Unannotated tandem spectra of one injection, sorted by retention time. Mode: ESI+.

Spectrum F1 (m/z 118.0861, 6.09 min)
#Peak m/z	Abundance
118.087	100
100.023	13

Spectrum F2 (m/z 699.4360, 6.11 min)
#Peak m/z	Abundance
163.076	100
357.296	78
164.080	27
288.933	27
699.428	26
435.325	25
578.800	23
359.222	21
365.137	20
199.139	20
253.110	20
680.466	20
453.322	19
697.870	19
169.122	19
343.151	18
372.803	17
353.167	16
369.223	16
643.384	16
163.144	16
231.144	15

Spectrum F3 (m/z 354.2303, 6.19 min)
#Peak m/z	Abundance
107.071	100
352.174	57
93.069	52
275.255	48
144.036	47
315.181	47
336.778	43
250.046	42
107.967	41
288.913	41
153.128	40
314.222	40
189.110	39
184.054	34
303.303	34
303.230	34
338.136	34
331.295	33
135.008	31
296.292	30
331.212	29
332.208	29

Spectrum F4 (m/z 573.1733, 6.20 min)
#Peak m/z	Abundance
573.176	100
367.289	44
135.114	25
173.092	25
313.261	25
381.167	25
173.132	24
291.157	24
529.095	24
228.165	24
335.186	24
301.236	23
233.083	22
317.164	22
333.165	22
155.107	22
149.096	22
299.211	22
548.800	22
385.308	21
243.218	21
115.964	20

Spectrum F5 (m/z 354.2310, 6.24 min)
#Peak m/z	Abundance
211.204	100
95.087	52
354.230	38
144.032	33
107.074	33
212.210	32
201.023	32
176.142	27
228.230	25
211.142	23
321.306	23
331.216	20
280.274	19
329.067	19
229.223	18
339.205	18
337.194	17
236.173	17
227.130	14
281.303	12
116.961	11
342.022	7

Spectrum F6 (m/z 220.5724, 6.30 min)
#Peak m/z	Abundance
209.065	100
105.033	83
215.022	49
149.993	40
200.060	34
215.234	32
162.006	32
106.034	27
160.994	25
203.105	24
150.983	23
209.018	22
195.056	19

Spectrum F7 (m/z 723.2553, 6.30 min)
#Peak m/z	Abundance
381.108	100
354.232	58
382.110	41
365.138	36
381.171	26
355.229	18
383.112	17
271.210	12
720.335	12
371.258	11
190.123	11
287.168	11
409.221	11
209.122	11
227.037	11
379.287	11
381.227	11
290.920	11
251.169	10
381.264	10
688.475	10
215.182	10

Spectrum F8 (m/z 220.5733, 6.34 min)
#Peak m/z	Abundance
105.033	100
105.047	96
163.074	78
197.016	45
218.075	39
209.068	37
90.976	34
215.024	34
207.057	19
160.993	13

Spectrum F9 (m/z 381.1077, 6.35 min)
#Peak m/z	Abundance
109.102	100
362.894	80
116.116	76
337.201	75
379.237	72
367.140	65
95.082	62
250.090	59
347.178	59
195.136	58
252.188	58
238.188	53
93.065	46
365.223	39
102.944	32
366.992	24
294.065	20
209.214	8
291.079	8

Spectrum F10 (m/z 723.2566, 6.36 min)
#Peak m/z	Abundance
381.111	100
382.113	52
231.175	38
305.877	38
382.177	37
478.138	35
381.160	35
279.177	34
107.085	33
357.228	33
655.319	32
505.334	31
133.084	31
369.158	31
499.275	31
721.419	31
234.155	29
385.261	29
109.061	29
443.300	28
656.108	28
664.398	28

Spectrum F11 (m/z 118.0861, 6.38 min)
#Peak m/z	Abundance
118.088	100
87.687	25
94.767	15
102.052	11
87.751	4

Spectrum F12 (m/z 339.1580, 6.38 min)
#Peak m/z	Abundance
142.941	100
337.108	77
193.164	48
321.274	46
95.084	45
197.052	45
263.242	45
155.179	42
172.996	37
295.249	37
163.070	30

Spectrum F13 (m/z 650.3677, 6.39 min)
#Peak m/z	Abundance
339.157	100
341.157	70
425.305	64
231.120	60
257.242	59
648.535	58
613.404	57
340.151	56
356.132	56
366.134	53
647.430	53
631.393	52
352.308	51
365.133	50
357.119	49
262.945	48
318.181	46
439.208	46
293.169	45
310.183	45
472.102	45
522.318	44

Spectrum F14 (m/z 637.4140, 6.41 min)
#Peak m/z	Abundance
339.155	100
285.201	45
635.369	38
340.157	36
167.109	35
602.867	35
167.091	34
223.136	34
302.227	34
635.330	34
292.842	32
336.195	32
241.080	31
365.215	29
461.207	29
463.272	29
277.191	28
365.130	28
279.130	27
575.399	27
521.037	27
179.117	26

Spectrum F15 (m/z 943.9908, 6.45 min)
#Peak m/z	Abundance
943.986	100
427.226	43
283.120	41
600.283	38
507.303	35
729.429	35
799.624	32
355.240	32
763.849	32
422.971	31
684.902	30
884.453	30
347.181	29
470.829	29
692.398	27
863.584	27
905.505	27
940.966	27
399.253	26
231.181	26
413.099	26
905.703	26

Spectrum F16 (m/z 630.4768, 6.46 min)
#Peak m/z	Abundance
630.479	100
133.085	36
498.787	32
200.215	31
403.251	29
229.157	28
451.191	27
89.063	27
417.259	26
628.481	26
283.077	25
613.461	25
441.260	24
235.133	22
420.514	22
440.279	21
111.117	21
465.332	20
273.947	20
386.968	20
497.096	20
561.211	20

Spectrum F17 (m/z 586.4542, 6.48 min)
#Peak m/z	Abundance
257.178	100
569.435	97
558.009	94
552.822	92
87.043	91
107.075	89
83.037	85
584.417	83
499.053	81
283.187	80
165.123	78
323.151	77
239.168	75
248.940	75
275.202	75
490.312	75
371.173	74
245.153	72
157.122	71
241.210	71
252.099	71
292.931	71

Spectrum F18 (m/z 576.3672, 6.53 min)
#Peak m/z	Abundance
371.245	100
227.127	57
301.141	56
189.975	51
573.370	49
183.095	47
532.314	45
117.094	43
130.162	41
233.183	41
189.110	39
261.108	39
446.079	38
541.344	37
137.099	36
306.949	36
228.120	35
207.211	34
557.332	34
415.234	33
219.136	33
313.048	33

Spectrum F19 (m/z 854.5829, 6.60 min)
#Peak m/z	Abundance
854.579	100
177.139	70
601.203	53
529.305	52
395.176	50
365.131	48
330.933	46
424.231	46
274.223	44
451.305	43
404.033	43
386.264	42
819.493	42
578.354	41
209.153	40
215.179	39
739.243	39
819.567	39
239.152	39
693.392	38
448.833	36
291.232	35

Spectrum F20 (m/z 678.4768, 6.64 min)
#Peak m/z	Abundance
678.477	100
291.227	51
133.083	40
661.461	38
229.190	34
127.147	33
609.793	33
471.467	31
125.096	30
165.096	30
247.204	30
205.119	27
184.075	27
163.116	26
419.951	26
437.335	26
540.833	26
419.792	24
292.247	23
209.116	23
663.481	23
227.145	22

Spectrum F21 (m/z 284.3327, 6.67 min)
#Peak m/z	Abundance
284.331	100
167.139	29
177.165	28
247.234	28
135.115	27
264.149	26
221.065	18
240.226	13
139.172	3

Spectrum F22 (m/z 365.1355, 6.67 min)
#Peak m/z	Abundance
365.138	100
109.067	44
223.127	37
304.906	36
329.142	36
322.218	34
363.235	31
312.909	29
347.311	28
309.109	27
346.030	22

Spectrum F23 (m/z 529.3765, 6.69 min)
#Peak m/z	Abundance
257.248	100
520.870	85
245.150	57
169.202	55
149.133	53
499.364	53
98.105	52
529.370	50
433.312	48
493.809	47
313.743	43
493.318	42
179.133	42
333.209	42
89.062	41
97.066	40
210.117	40
264.922	40
127.071	39
425.223	39
335.757	38
203.182	37

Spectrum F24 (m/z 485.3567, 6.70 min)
#Peak m/z	Abundance
476.841	100
133.084	98
221.141	75
117.092	73
395.231	64
140.069	61
477.344	58
485.353	54
373.206	49
257.255	47
119.969	43
291.731	41
335.756	41
113.130	38
125.082	38
478.336	37
479.301	37
483.323	37
175.149	36
221.986	35
177.112	35
223.126	35

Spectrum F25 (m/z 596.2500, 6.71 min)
#Peak m/z	Abundance
163.077	100
149.061	48
221.116	34
105.036	30
193.084	29
369.133	24
596.249	22
341.103	21
121.104	20
484.147	20
82.945	19
133.081	19
150.065	18
568.838	18
297.240	17
307.188	17
136.075	16
85.101	16
140.067	16
225.109	16
353.257	16
551.351	16

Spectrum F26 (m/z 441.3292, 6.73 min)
#Peak m/z	Abundance
435.287	100
133.086	81
257.247	76
348.720	71
177.115	64
221.141	57
102.069	54
413.289	52
243.153	52
432.823	52
340.208	51
188.010	50
265.163	50
155.099	47
351.208	47
379.775	47
87.044	46
435.346	46
283.172	45
412.287	44
415.255	44
166.090	43

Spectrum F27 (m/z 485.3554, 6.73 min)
#Peak m/z	Abundance
133.084	100
199.123	75
485.349	68
477.334	64
392.746	62
211.148	61
357.777	60
279.264	59
415.243	58
210.109	57
89.060	56
405.270	56
170.967	55
271.167	55
477.834	55
245.228	53
476.844	52
263.203	50
254.143	49
177.114	48
109.102	47
466.246	47

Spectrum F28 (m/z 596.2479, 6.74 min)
#Peak m/z	Abundance
163.075	100
193.084	77
149.060	63
341.104	49
369.129	42
400.151	41
221.144	39
596.254	38
105.033	38
221.120	34
405.186	34
151.115	32
594.363	31
399.148	31
244.013	30
134.090	30
471.204	30
594.397	28
187.071	28
226.950	28
370.134	27
475.256	27

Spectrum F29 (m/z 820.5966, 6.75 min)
#Peak m/z	Abundance
820.599	100
133.086	35
89.058	24
177.112	22
113.130	15
803.568	11
775.619	10
169.198	9
177.133	9
206.137	9
494.353	9
189.127	8
131.071	8
117.088	8
170.194	8
278.182	8
177.091	7
816.544	7
451.360	7
224.126	7
776.416	7
97.103	7

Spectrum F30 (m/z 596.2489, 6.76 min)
#Peak m/z	Abundance
149.060	100
163.073	46
222.131	33
124.079	33
183.133	32
436.334	29
177.017	28
295.888	28
433.358	28
573.794	28
585.414	28
205.122	27
399.139	26
546.377	26
375.036	26
150.077	25
341.105	25
382.227	25
164.084	24
256.856	24
193.094	23
378.134	23

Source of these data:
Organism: Homo sapiens
MS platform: maXis
Treatment: personal products resumed
Material: skin swab, Foot
Method: C18 positive ESI, maXis Q-TOF
Time: week 9
Clinical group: healthy
Data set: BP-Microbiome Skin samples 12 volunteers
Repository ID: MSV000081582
